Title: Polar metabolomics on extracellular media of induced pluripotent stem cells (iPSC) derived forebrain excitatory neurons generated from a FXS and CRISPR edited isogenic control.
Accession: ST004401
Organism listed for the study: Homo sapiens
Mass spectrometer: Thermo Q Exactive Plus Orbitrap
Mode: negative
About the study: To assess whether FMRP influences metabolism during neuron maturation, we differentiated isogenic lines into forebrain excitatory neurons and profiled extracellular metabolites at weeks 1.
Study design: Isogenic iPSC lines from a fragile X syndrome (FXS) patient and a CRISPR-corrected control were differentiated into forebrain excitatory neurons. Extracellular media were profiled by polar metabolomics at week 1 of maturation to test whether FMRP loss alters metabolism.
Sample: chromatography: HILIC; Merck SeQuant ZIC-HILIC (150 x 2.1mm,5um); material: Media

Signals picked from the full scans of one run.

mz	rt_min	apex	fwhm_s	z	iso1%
96.959	10.89	3.8e6	4	-	-
132.056	10.89	1.4e6	10	-	-
118.040	10.89	6.0e5	9	-	-
122.035	10.89	5.6e5	25	-	-
130.040	10.89	5.1e5	15	1	6
133.051	10.89	5.0e5	10	-	-
136.051	10.89	4.4e5	13	1	8
332.969	10.90	5.1e5	5	1	10
254.991	10.92	3.9e6	9	1	6
114.055	10.94	1.3e6	35	-	-
352.959	10.95	9.1e5	7	1	8
174.937	10.97	6.7e5	22	-	-
130.086	10.99	4.4e6	13	-	-
114.055	11.01	1.3e6	7	-	-
89.023	11.01	5.0e5	31	-	-
83.024	11.04	7.0e5	42	-	-
97.958	11.04	4.4e5	7	-	-
96.959	11.06	5.1e7	12	1	0
194.927	11.06	1.4e7	15	1	0
216.909	11.06	1.2e6	19	-	-
98.963	11.11	4.1e5	15	-	-
96.968	11.11	3.4e5	4	-	-
130.086	11.14	3.9e6	12	-	-
96.968	11.18	4.2e5	7	-	-
118.941	11.21	3.4e5	26	-	-
191.019	11.23	3.8e5	7	-	-
76.969	11.23	3.7e5	13	-	-
89.023	11.33	4.8e5	19	-	-
130.040	11.35	4.6e5	7	1	8
106.040	11.38	4.7e6	29	-	-
132.056	11.38	1.4e6	13	-	-
109.040	11.38	1.1e6	54	-	-
118.040	11.38	5.5e5	9	-	-
92.024	11.38	4.5e5	31	-	-
96.968	11.40	4.8e5	29	-	-
76.969	11.40	4.2e5	10	-	-
132.056	11.57	9.3e5	7	-	-
90.970	11.57	3.5e5	19	-	-
109.039	11.62	7.1e5	6	-	-
76.969	11.62	3.9e5	9	-	-
133.051	11.74	4.0e5	19	1	7
166.053	11.77	4.6e5	41	-	-
136.051	11.82	5.4e5	16	-	-
89.023	11.82	4.6e5	15	-	-
96.968	11.82	4.3e5	9	-	-
80.964	11.82	3.3e5	107	-	-
109.040	11.84	1.3e6	35	-	-
118.040	11.84	5.7e5	30	1	7
92.024	11.84	5.0e5	10	-	-
132.056	11.86	1.3e6	12	-	-
130.086	11.89	4.0e6	115	-	-
114.055	11.91	1.6e6	67	-	-
132.056	11.94	1.3e6	7	-	-
148.051	11.94	7.3e5	25	-	-
116.927	12.06	3.9e5	16	-	-
132.056	12.15	7.6e5	9	-	-
89.023	12.15	5.1e5	23	-	-
136.051	12.23	3.6e5	28	-	-
116.927	12.25	7.6e5	7	-	-
166.053	12.30	4.6e5	25	-	-
90.970	12.30	3.4e5	6	-	-
166.053	12.42	4.1e5	71	-	-
132.056	12.49	1.1e6	20	-	-
118.040	12.49	4.2e5	32	-	-
76.969	12.52	4.0e5	26	-	-
134.046	12.61	3.5e5	52	-	-
94.979	12.66	1.9e6	142	-	-
154.061	12.69	1.0e6	26	-	-
145.097	12.71	8.1e6	19	1	7
313.186	12.71	3.4e5	22	-	-
76.969	12.76	4.3e5	13	-	-
237.124	12.76	3.7e5	77	-	-
136.051	12.78	6.8e5	23	-	-
90.008	12.85	4.6e5	45	-	-
109.040	12.88	1.5e6	49	-	-
145.051	12.88	1.5e6	49	-	-
132.056	12.88	1.4e6	22	1	8
131.035	12.88	9.8e5	36	1	7
122.035	12.88	8.4e5	29	1	5
148.051	12.88	7.3e5	36	1	8
91.029	12.88	7.2e5	69	-	-
121.051	12.88	6.5e5	36	1	6
134.035	12.88	6.4e5	43	1	6
163.062	12.88	6.0e5	32	1	9
157.051	12.88	6.0e5	45	1	8
92.024	12.88	5.7e5	32	-	-
118.040	12.88	5.7e5	19	-	-
130.040	12.88	5.5e5	45	-	-
89.023	12.88	5.5e5	46	-	-
133.051	12.88	5.2e5	35	-	-
171.067	12.88	5.0e5	45	1	11
120.056	12.88	4.9e5	45	-	-
159.067	12.88	4.8e5	45	-	-
82.029	12.88	4.3e5	49	-	-
108.019	12.88	4.0e5	32	-	-
175.062	12.88	4.0e5	26	1	11
76.969	12.88	3.9e5	9	-	-
162.066	12.88	3.7e5	58	-	-
150.066	12.88	3.6e5	49	-	-
121.040	12.88	3.5e5	58	-	-
147.067	12.88	3.4e5	33	-	-
126.935	12.90	3.3e5	45	-	-
136.051	13.05	4.9e5	10	-	-
173.104	13.24	6.5e6	23	1	7
130.086	13.24	3.1e6	39	-	-
131.082	13.24	1.7e6	23	1	6
132.056	13.24	1.0e6	9	-	-
369.198	13.24	5.2e5	16	1	15
195.086	13.24	3.9e5	29	-	-
136.051	13.24	3.7e5	10	1	6
126.935	13.26	3.4e5	27	-	-
76.969	13.29	4.2e5	45	-	-
132.056	13.45	1.2e6	16	-	-
136.051	13.45	4.3e5	12	1	6
134.046	13.50	3.3e5	10	-	-
90.970	13.60	3.6e5	64	-	-
136.051	13.62	4.7e5	9	-	-
166.053	13.65	4.1e5	9	-	-
89.023	13.72	4.8e5	6	-	-
132.056	13.74	1.2e6	13	-	-
136.051	13.74	5.8e5	6	-	-
130.086	13.82	2.8e6	22	-	-
109.040	13.89	1.0e6	22	-	-
166.053	13.89	4.5e5	26	-	-
136.051	13.89	3.7e5	9	-	-
136.051	14.03	4.7e5	7	-	-
117.928	14.06	4.2e5	41	-	-
132.056	14.08	1.0e6	4	-	-
90.970	14.08	3.7e5	12	-	-
76.969	14.18	3.5e5	54	-	-
130.086	14.23	2.5e6	7	-	-
132.056	14.23	1.2e6	9	-	-
136.051	14.25	5.4e5	9	-	-
132.056	14.30	1.1e6	4	-	-
90.970	14.30	3.9e5	16	-	-
106.040	14.32	4.5e6	23	-	-
91.029	14.32	7.2e5	105	-	-
122.035	14.32	7.0e5	68	1	6
148.051	14.32	6.8e5	74	-	-
118.040	14.32	5.8e5	90	-	-
136.051	14.32	4.9e5	22	1	6
92.024	14.32	4.7e5	64	-	-
107.024	14.32	3.6e5	30	-	-
132.056	14.42	1.1e6	20	-	-
130.086	14.47	2.7e6	20	-	-
126.935	14.47	3.4e5	22	-	-
134.046	14.49	3.4e5	89	-	-
90.970	14.54	3.9e5	17	-	-
106.040	14.57	3.9e6	42	-	-
117.928	14.57	5.4e5	29	-	-
94.979	14.62	1.5e6	9	-	-
130.086	14.66	2.9e6	7	-	-
117.928	14.71	5.6e5	6	-	-
136.051	14.71	3.5e5	10	-	-
94.979	14.76	1.6e6	32	-	-
132.056	14.86	9.8e5	15	-	-
76.969	14.86	3.6e5	19	-	-
90.970	14.93	3.9e5	16	-	-
117.928	14.98	6.0e5	6	-	-
132.056	15.00	9.5e5	17	-	-
136.051	15.00	4.5e5	9	-	-
130.040	15.00	3.5e5	35	-	-
90.970	15.15	4.0e5	9	-	-
136.051	15.17	6.3e5	13	-	-
117.927	15.17	5.9e5	6	-	-
132.056	15.24	1.2e6	4	-	-
134.035	15.24	7.3e5	13	-	-
118.040	15.24	6.3e5	6	1	7
121.051	15.24	6.0e5	15	1	6
130.040	15.24	5.5e5	7	-	-
90.008	15.24	5.0e5	4	-	-
105.045	15.24	4.5e5	23	-	-
150.066	15.24	3.7e5	13	-	-
187.062	15.24	3.4e5	12	-	-
117.927	15.27	6.1e5	6	-	-
90.970	15.34	3.6e5	4	-	-
136.051	15.41	3.8e5	9	-	-
130.086	15.51	2.3e6	20	-	-
132.056	15.51	1.1e6	7	-	-
106.040	15.54	3.6e6	49	-	-
122.035	15.54	6.6e5	35	1	6
134.035	15.54	5.0e5	15	-	-
136.051	15.54	5.0e5	7	1	6
118.040	15.54	4.3e5	20	-	-
82.029	15.54	3.8e5	33	-	-
134.046	15.56	3.5e5	51	-	-
117.928	15.63	5.8e5	6	-	-
132.056	15.68	7.9e5	7	-	-
136.051	15.68	4.1e5	9	-	-
90.970	15.73	3.9e5	4	-	-
132.056	15.83	7.1e5	7	-	-
90.970	15.83	3.9e5	6	-	-
130.086	15.90	2.2e6	10	-	-
90.970	15.97	4.2e5	6	-	-
132.056	15.99	9.6e5	6	-	-
118.040	15.99	4.3e5	28	-	-
132.056	16.09	8.4e5	9	-	-
90.970	16.09	4.1e5	13	-	-
136.051	16.16	4.3e5	17	-	-
117.927	16.26	5.9e5	15	-	-
132.056	16.41	1.0e6	13	-	-
